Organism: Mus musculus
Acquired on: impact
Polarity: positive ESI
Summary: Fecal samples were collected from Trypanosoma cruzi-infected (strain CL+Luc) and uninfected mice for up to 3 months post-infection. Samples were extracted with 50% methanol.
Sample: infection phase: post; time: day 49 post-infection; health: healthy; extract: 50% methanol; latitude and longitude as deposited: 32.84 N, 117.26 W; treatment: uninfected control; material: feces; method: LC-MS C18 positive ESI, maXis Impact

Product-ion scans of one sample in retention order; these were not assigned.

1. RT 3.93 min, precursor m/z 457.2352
peakList = {
    206.121: 100,
    229.158: 84,
    86.102: 37,
    309.185: 34,
    126.096: 30,
    144.107: 23,
    251.142: 22,
    120.087: 18,
    199.185: 17,
    207.123: 17,
    292.158: 17,
    143.123: 17,
    70.072: 16,
    107.056: 16
}

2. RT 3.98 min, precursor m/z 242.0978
peakList = {
    137.064: 100,
    179.005: 39,
    215.027: 35,
    197.015: 34,
    160.996: 28,
    229.089: 15,
    94.046: 11,
    216.082: 10,
    122.039: 9,
    110.077: 8,
    211.074: 7,
    91.061: 7,
    174.050: 6,
    150.071: 6
}

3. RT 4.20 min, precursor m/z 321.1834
peakList = {
    150.096: 100,
    136.080: 73,
    108.086: 69,
    148.080: 63,
    166.090: 63,
    168.105: 60,
    194.086: 51,
    178.091: 42,
    126.097: 33,
    196.102: 21,
    134.065: 18,
    83.091: 13,
    135.071: 12,
    120.087: 12
}

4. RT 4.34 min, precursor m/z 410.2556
peakList = {
    369.065: 100,
    387.078: 86,
    249.152: 43,
    123.049: 40,
    177.059: 38,
    410.256: 32,
    85.034: 29,
    370.070: 29,
    388.080: 25,
    147.049: 24,
    145.033: 20,
    393.223: 19,
    100.081: 15,
    149.064: 14
}

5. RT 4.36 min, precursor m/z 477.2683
peakList = {
    477.269: 100,
    405.248: 78,
    406.252: 17,
    351.187: 8,
    369.199: 4,
    451.168: 3,
    333.174: 3,
    271.124: 3,
    407.254: 2
}

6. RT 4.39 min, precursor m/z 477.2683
peakList = {
    477.268: 100,
    405.248: 87,
    406.251: 16,
    369.197: 7,
    351.184: 7,
    352.191: 4,
    419.265: 4,
    333.180: 3,
    247.088: 3
}

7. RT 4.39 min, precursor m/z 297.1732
peakList = {
    124.080: 100,
    285.164: 93,
    211.126: 79,
    136.082: 50,
    110.066: 49,
    164.075: 49,
    286.167: 38,
    212.134: 35,
    225.144: 33,
    269.134: 31,
    283.146: 28,
    226.149: 27,
    126.096: 26,
    161.054: 21
}

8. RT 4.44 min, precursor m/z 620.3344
peakList = {
    206.122: 100,
    277.195: 80,
    520.271: 80,
    466.236: 75,
    454.272: 75,
    502.262: 65,
    484.252: 64,
    472.284: 62,
    148.008: 53,
    395.259: 45,
    467.242: 40,
    373.178: 38,
    620.335: 29,
    591.320: 29
}

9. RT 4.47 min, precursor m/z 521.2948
peakList = {
    521.296: 100,
    449.275: 43,
    450.278: 14,
    519.306: 11,
    120.086: 10,
    193.090: 9,
    443.215: 8,
    369.201: 4,
    110.077: 4,
    86.102: 4,
    137.064: 4,
    518.290: 4,
    161.135: 4,
    133.106: 4
}

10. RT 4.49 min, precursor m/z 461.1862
peakList = {
    461.186: 100,
    459.287: 28,
    137.065: 21,
    304.195: 20,
    372.651: 19,
    373.152: 17,
    364.146: 15,
    384.156: 13,
    393.159: 13,
    286.185: 11,
    130.054: 11,
    393.663: 10,
    459.240: 10,
    228.053: 10
}

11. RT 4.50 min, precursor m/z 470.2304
peakList = {
    345.148: 100,
    346.152: 24,
    468.309: 16,
    156.082: 11,
    110.077: 8,
    367.183: 6,
    467.275: 6,
    351.188: 6,
    369.196: 5,
    228.054: 4,
    261.127: 4,
    180.108: 4,
    139.056: 4,
    347.154: 3
}

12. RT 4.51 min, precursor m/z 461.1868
peakList = {
    461.187: 100,
    304.195: 44,
    459.283: 36,
    130.055: 36,
    286.184: 29,
    137.065: 20,
    148.064: 16,
    372.156: 14,
    133.107: 14,
    159.123: 14,
    393.159: 12,
    323.092: 10,
    373.150: 8,
    459.239: 8
}
